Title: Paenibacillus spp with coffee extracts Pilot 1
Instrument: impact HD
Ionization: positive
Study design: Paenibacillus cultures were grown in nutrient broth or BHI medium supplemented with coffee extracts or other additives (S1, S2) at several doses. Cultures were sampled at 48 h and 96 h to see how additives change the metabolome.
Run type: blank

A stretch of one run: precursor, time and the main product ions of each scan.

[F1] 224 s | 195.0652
69.0043 3
70.0251 4
70.9186 2
83.0228 8
98.0250 3
109.0067 5
110.0382 30
111.0230 2
123.0121 16
132.9282 5
138.0373 100
139.0398 5
150.9408 4
154.0464 3
195.0647 22

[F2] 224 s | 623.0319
125.9605 4
269.9208 4
274.9160 4
287.9332 5
289.9287 7
290.9122 4
291.9235 5
309.9377 4
331.9427 12
333.9387 4
351.9501 9
353.9445 6
373.9546 5
393.9623 21
395.9576 4
413.9683 16
415.9638 14
455.9814 22
457.9765 7
475.9889 23
477.9843 40
478.9821 4
540.0040 100
541.0062 10
558.0146 32
623.0317 90

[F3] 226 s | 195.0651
70.0247 2
83.0230 7
98.0247 3
109.0066 5
110.0387 27
123.0113 19
132.9294 3
138.0372 100
139.0402 5
150.9415 3
154.0460 3
195.0653 21

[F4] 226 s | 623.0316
269.9190 5
287.9329 4
289.9284 8
290.9129 5
291.9247 4
309.9389 4
329.9475 4
331.9415 12
333.9366 5
351.9496 9
353.9448 5
373.9542 5
393.9627 24
395.9573 4
411.9742 4
413.9691 16
415.9653 15
455.9810 23
457.9785 7
475.9886 23
477.9838 37
478.9796 3
540.0032 100
541.0049 9
558.0142 32
623.0320 88

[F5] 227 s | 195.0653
69.0046 3
70.0255 4
83.0230 9
98.0251 6
109.0066 3
110.0385 29
123.0118 20
124.0815 2
132.9294 3
138.0372 100
139.0408 6
150.9412 3
154.0473 4
195.0644 23

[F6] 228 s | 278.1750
84.0441 5
91.0184 39
92.0225 3
103.0211 4
105.0361 56
106.0399 3
115.0217 13
117.0380 63
118.0412 5
128.0316 4
129.0397 22
141.0417 10
153.0429 4
155.0585 41
156.0627 4
178.0533 27
179.0611 40
180.0647 5
190.0546 5
191.0626 100
192.0686 24
193.0775 17
203.0638 33
204.0713 30
205.0791 54
206.0832 7
207.0950 4
216.0725 3
217.0812 12
218.0887 68
219.0928 9
231.0981 6
232.1039 3
233.1131 73
234.1168 9
278.1745 31

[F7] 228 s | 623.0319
269.9214 5
287.9334 4
289.9278 8
290.9141 5
291.9232 4
329.9454 4
331.9429 12
333.9382 4
351.9494 10
353.9459 4
373.9543 4
393.9625 23
395.9594 5
413.9692 15
415.9645 14
455.9818 21
457.9773 7
475.9897 23
477.9848 38
478.9818 4
540.0038 100
541.0065 9
558.0145 34
623.0315 95

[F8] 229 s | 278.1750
84.0436 6
91.0184 49
92.0215 3
103.0204 6
105.0363 57
106.0399 5
115.0220 15
117.0380 66
118.0415 6
128.0318 5
129.0398 24
141.0414 10
153.0433 5
155.0587 38
156.0614 4
178.0534 31
179.0608 36
180.0651 5
190.0540 8
191.0628 100
192.0682 27
193.0776 17
202.0560 4
203.0635 36
204.0709 37
205.0791 56
206.0830 7
207.0926 3
216.0723 4
217.0807 14
218.0885 73
219.0926 9
231.0980 5
233.1133 61
234.1165 9
278.1744 24

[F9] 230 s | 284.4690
70.0243 18
84.0429 8
93.0089 7
98.9400 9
110.0387 100
111.0429 13
129.0713 6
130.9714 16
138.0354 7
140.0519 5
150.0745 5
152.0385 6
155.0549 7
156.0509 32
157.0533 5
162.0761 7
166.0335 10
169.0746 6
174.9913 12
176.0950 6
185.0816 8
193.0737 5
194.0707 7
207.1030 9
211.0962 44
212.1025 5
217.0891 7
228.1285 9
231.1049 20
232.1068 10
235.1008 22
238.1507 5
249.0802 5
254.1456 6

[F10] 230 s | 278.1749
84.0438 6
91.0183 53
92.0219 4
103.0200 5
105.0362 54
106.0400 4
115.0223 15
117.0382 64
118.0415 5
128.0320 4
129.0399 26
141.0414 10
153.0435 4
154.0501 3
155.0584 40
156.0629 3
178.0535 31
179.0608 37
180.0647 4
190.0548 6
191.0627 100
192.0685 28
193.0780 16
203.0638 36
204.0711 37
205.0792 55
206.0832 8
207.0944 4
216.0719 3
217.0806 15
218.0887 75
219.0921 8
231.0981 4
233.1131 66
234.1167 9
278.1744 26

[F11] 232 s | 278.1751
84.0437 9
91.0184 43
92.0216 4
103.0202 4
105.0364 55
106.0395 3
115.0220 13
117.0383 60
118.0415 4
128.0316 4
129.0396 22
141.0414 9
153.0428 4
155.0588 40
156.0621 4
165.0436 3
178.0535 27
179.0607 33
180.0634 4
190.0547 7
191.0627 100
192.0682 23
193.0785 14
202.0562 3
203.0641 33
204.0714 30
205.0793 51
206.0826 5
207.0959 3
217.0803 12
218.0883 67
219.0924 9
231.0977 4
233.1135 57
234.1170 8
278.1743 23

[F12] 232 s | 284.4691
70.0254 9
83.0229 8
98.9403 10
110.0382 100
112.0560 11
115.0569 9
129.0700 9
130.9710 5
138.0372 13
148.9863 7
156.0493 37
162.0730 6
163.0811 5
166.0371 6
169.0706 6
174.9926 8
183.0083 6
207.1062 5
211.0976 46
212.1016 6
228.1283 11
231.1049 19
232.1048 12
235.0999 28
238.1435 6
249.1169 8

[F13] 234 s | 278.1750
84.0436 9
91.0190 53
92.0208 7
98.9411 7
103.0201 7
105.0364 65
106.0384 5
115.0228 13
117.0382 74
118.0411 6
128.0315 7
129.0398 39
134.9665 4
141.0425 12
153.0438 7
155.0590 49
156.0598 6
165.0450 5
178.0542 26
179.0603 44
180.0634 5
190.0542 5
191.0627 100
192.0692 29
193.0776 17
203.0636 35
204.0712 37
205.0797 57
206.0824 9
217.0818 16
218.0885 79
219.0911 11
231.0992 6
233.1134 75
234.1167 9
278.1752 30

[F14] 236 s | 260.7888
98.9408 100
102.9322 4
110.0394 24
116.9541 24
117.9583 4
120.0479 4
130.9703 20
134.9666 15
136.0476 3
138.9784 3
139.0675 3
148.9841 5
156.0493 13
158.9739 3
166.9965 6
176.9821 5
194.9939 8
207.1000 3
235.0980 3
249.1269 3

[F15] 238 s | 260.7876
70.0266 6
83.0212 4
93.0076 3
95.0252 5
98.9412 100
110.0387 29
111.0412 5
112.0550 4
116.9546 39
120.0485 6
130.9717 15
134.9671 17
139.9706 4
148.9856 10
156.0508 10
157.9873 3
158.9722 13
162.0779 6
166.0341 4
166.9963 10
176.9835 11
194.9948 8
207.1076 6
235.1001 3

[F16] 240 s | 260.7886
95.0265 6
98.9409 100
102.9352 4
110.0377 26
116.9542 40
130.9715 17
134.9659 14
139.9733 5
148.9835 16
152.9742 4
156.0506 10
157.9896 4
158.9718 10
162.0772 11
166.9971 7
175.9978 4
176.9832 21
207.1040 6
225.0227 11
235.1026 7

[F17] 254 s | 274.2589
88.0401 8
91.0191 4
98.9403 5
106.0551 6
117.0354 5
130.9711 10
155.0584 4
179.0603 7
191.0612 5
203.0612 6
205.0830 5
218.0889 10
230.1021 5
233.1178 5
256.2459 11
257.2496 7
274.2567 100

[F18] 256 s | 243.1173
98.0273 2
98.9409 100
100.9421 3
102.9338 6
110.0381 2
116.9544 42
117.9572 2
120.0497 8
134.9677 20
139.9722 2
152.9830 7
154.0481 6
157.9878 4

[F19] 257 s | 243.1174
70.0251 3
71.9120 3
98.0240 3
98.9406 100
116.9538 30
120.0485 10
134.9678 8
139.9730 2
152.9784 3
154.0474 7
158.9701 2

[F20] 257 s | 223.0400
98.9405 16
130.9733 11
148.9945 20
169.0114 13
188.9964 9
190.9777 50
191.9756 9
207.0104 71
208.9896 100
209.9916 14

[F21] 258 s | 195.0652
69.0045 2
70.0254 2
83.0231 10
98.0268 4
109.0067 6
110.0385 34
111.0246 2
123.0119 21
138.0375 100
139.0395 6
154.0461 4
195.0651 23

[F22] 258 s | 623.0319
125.9612 4
269.9210 5
274.9172 4
287.9332 5
289.9281 8
290.9138 4
291.9226 4
331.9414 13
333.9384 4
351.9499 9
352.9341 4
353.9452 5
373.9540 4
393.9622 21
395.9574 4
413.9695 15
415.9658 14
455.9818 19
457.9782 6
475.9885 22
477.9854 36
540.0034 100
541.0053 10
558.0149 32
559.0178 4
623.0311 84

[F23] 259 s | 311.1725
91.0228 3
98.9408 9
108.9960 6
110.0390 4
111.0112 7
116.9551 3
125.0309 5
129.0706 4
130.9730 5
135.0143 5
139.0112 3
153.0281 30
163.0116 5
163.0839 6
181.0255 9
181.1003 9
191.0840 19
192.0853 3
193.0645 3
209.0963 100
210.0994 14
219.0829 4
237.0923 15
247.0448 4

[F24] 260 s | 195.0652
69.0051 2
70.0258 3
83.0232 10
98.0251 4
109.0060 3
110.0385 32
111.0225 2
123.0114 21
138.0373 100
139.0405 6
150.9398 2
154.0471 4
195.0645 22

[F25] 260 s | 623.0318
125.9610 5
269.9208 5
287.9316 4
289.9297 6
290.9127 5
291.9243 4
309.9393 4
329.9468 5
331.9419 14
333.9393 4
351.9492 10
352.9345 4
353.9440 5
373.9558 5
393.9627 23
395.9577 4
413.9695 14
415.9647 13
455.9816 21
457.9776 6
475.9884 22
477.9844 37
540.0031 100
541.0058 9
558.0153 32
623.0324 88

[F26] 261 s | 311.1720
98.9408 10
108.9966 6
110.0400 10
111.0115 9
116.9541 6
125.0280 7
130.9730 5
153.0274 20
155.0537 6
163.0137 5
181.0231 8
181.0985 10
191.0832 15
193.0625 5
209.0960 100
210.1032 6
229.0287 5
237.0937 9

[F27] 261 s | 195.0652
69.0046 4
83.0230 10
98.0250 4
109.0067 6
110.0379 32
123.0114 22
124.0822 2
132.9272 2
138.0372 100
139.0407 8
154.0468 4
195.0650 29

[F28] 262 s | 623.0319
125.9605 5
269.9204 5
287.9321 6
289.9284 8
290.9141 5
291.9244 4
331.9416 14
333.9381 5
351.9491 11
353.9443 6
373.9555 4
393.9624 23
395.9573 5
413.9699 14
415.9660 15
455.9819 23
457.9776 6
475.9888 22
477.9845 40
478.9810 4
540.0035 100
541.0051 10
558.0140 33
623.0316 93

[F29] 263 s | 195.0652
69.0044 2
70.0256 3
83.0232 9
98.0249 4
109.0067 5
110.0384 29
123.0115 18
132.9290 2
138.0371 100
139.0398 5
154.0454 3
195.0654 24

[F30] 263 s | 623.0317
125.9604 5
269.9212 5
287.9336 5
289.9278 9
290.9142 5
291.9232 5
311.9331 4
329.9467 4
331.9418 13
333.9383 4
351.9491 10
353.9463 6
373.9539 5
393.9628 24
395.9580 4
413.9688 18
415.9631 15
455.9812 22
457.9755 5
475.9902 22
477.9844 35
478.9800 5
540.0032 100
541.0052 9
558.0148 33
623.0319 88

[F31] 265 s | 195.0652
69.0053 3
70.0258 2
83.0228 8
98.0251 4
109.0058 6
110.0382 32
111.0232 3
123.0117 18
138.0374 100
139.0399 5
154.0462 3
195.0648 25

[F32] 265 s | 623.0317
125.9611 4
269.9193 5
274.9160 4
287.9333 6
289.9290 6
290.9119 4
291.9232 4
311.9344 4
329.9461 4
331.9410 12
333.9383 4
351.9493 11
353.9443 6
373.9543 4
393.9616 26
395.9572 4
413.9704 15
415.9635 15
455.9816 21
457.9782 7
475.9880 24
477.9840 41
478.9792 4
540.0037 100
541.0062 10
558.0139 32
559.0190 4
623.0308 88

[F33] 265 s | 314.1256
184.0881 8
212.0860 15
213.0885 3
268.0806 100
269.0837 15
270.0857 2
286.0922 7

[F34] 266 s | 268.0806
130.9717 10
154.0411 3
156.0536 6
168.0540 6
184.0887 100
185.0915 6
196.0876 5
212.0865 71
213.0865 6
214.0960 6
240.0882 3
268.0811 77

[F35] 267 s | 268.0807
98.9418 6
130.9720 5
184.0882 95
185.0923 7
196.0882 4
212.0868 63
213.0888 9
268.0803 100

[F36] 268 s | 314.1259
109.0681 2
184.0890 10
212.0859 15
268.0808 100
269.0835 13
286.0929 5

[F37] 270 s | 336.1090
98.9413 18
110.0364 6
116.9557 5
148.9857 5
292.9707 5
308.0768 7
336.1082 100

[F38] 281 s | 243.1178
98.9409 100
103.0215 3
116.9547 48
120.0495 12
124.0543 3
134.9661 12
139.9732 6
152.9754 4
154.0472 15
157.9834 3
172.0859 4
194.9994 3

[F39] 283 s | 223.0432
73.0080 10
98.9419 3
130.9714 4
132.9832 3
149.0007 3
150.9966 5
169.0097 8
170.9911 5
188.9979 5
190.9781 50
191.9802 5
192.9743 3
196.9526 6
207.0110 44
208.0101 5
208.9905 100
209.9890 3
210.9888 10
214.9661 3

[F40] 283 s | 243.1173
70.0265 3
98.0285 4
98.9409 100
102.9333 4
103.0204 4
116.9545 44
120.0487 14
124.0568 3
134.9663 18
139.9731 5
152.9805 10
154.0471 9
157.9843 4
158.9704 5
